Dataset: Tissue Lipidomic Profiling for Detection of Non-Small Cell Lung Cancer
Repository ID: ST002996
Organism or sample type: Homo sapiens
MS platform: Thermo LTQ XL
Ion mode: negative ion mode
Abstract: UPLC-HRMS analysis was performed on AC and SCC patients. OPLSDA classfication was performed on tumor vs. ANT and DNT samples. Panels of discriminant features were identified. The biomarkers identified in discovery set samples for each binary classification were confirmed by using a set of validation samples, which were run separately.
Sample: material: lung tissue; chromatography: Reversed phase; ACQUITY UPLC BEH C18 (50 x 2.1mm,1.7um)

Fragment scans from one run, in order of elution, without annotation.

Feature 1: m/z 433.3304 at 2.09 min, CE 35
53.974 (18), 112.984 (33), 116.908 (23), 162.893 (100), 202.904 (23), 218.225 (30), 290.004 (26), 391.459 (26), 401.125 (34)

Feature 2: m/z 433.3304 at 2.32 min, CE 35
50.926 (68), 54.081 (69), 61.987 (84), 222.236 (100)

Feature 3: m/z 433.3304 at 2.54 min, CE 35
50.836 (21), 57.376 (22), 61.178 (20), 61.433 (21), 71.446 (24), 91.484 (100), 114.675 (26), 116.207 (31), 150.645 (23), 234.806 (24)

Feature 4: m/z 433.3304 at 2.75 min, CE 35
53.992 (75), 54.947 (70), 114.976 (82), 145.918 (92), 156.023 (96), 277.053 (100), 307.237 (98), 429.216 (99)

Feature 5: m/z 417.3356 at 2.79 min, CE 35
63.014 (76), 73.998 (77), 112.985 (100), 385.887 (92)

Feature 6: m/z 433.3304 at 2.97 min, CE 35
53.938 (33), 78.957 (100), 173.893 (41), 275.034 (56), 330.866 (48)

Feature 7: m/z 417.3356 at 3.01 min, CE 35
56.896 (71), 77.995 (99), 79.017 (92), 107.918 (83), 112.064 (87), 112.984 (92), 135.044 (100), 147.851 (88), 160.046 (78), 370.908 (99)

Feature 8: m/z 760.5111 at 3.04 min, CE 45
61.987 (100), 71.062 (83), 127.863 (94), 446.245 (84), 570.100 (95)

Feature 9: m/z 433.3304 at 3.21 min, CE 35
61.987 (10), 78.958 (100), 112.984 (9), 137.902 (7), 232.165 (9), 265.098 (9), 265.159 (14)

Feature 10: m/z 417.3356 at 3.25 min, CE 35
55.040 (93), 68.994 (90), 185.778 (95), 222.130 (100)

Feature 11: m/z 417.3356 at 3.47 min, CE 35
50.916 (66), 60.035 (69), 68.994 (83), 112.984 (100), 199.245 (89), 240.813 (90), 337.689 (86)

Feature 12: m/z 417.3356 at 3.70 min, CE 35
61.558 (26), 91.485 (100), 116.528 (28), 120.066 (28), 131.317 (32), 198.028 (33), 404.742 (31)
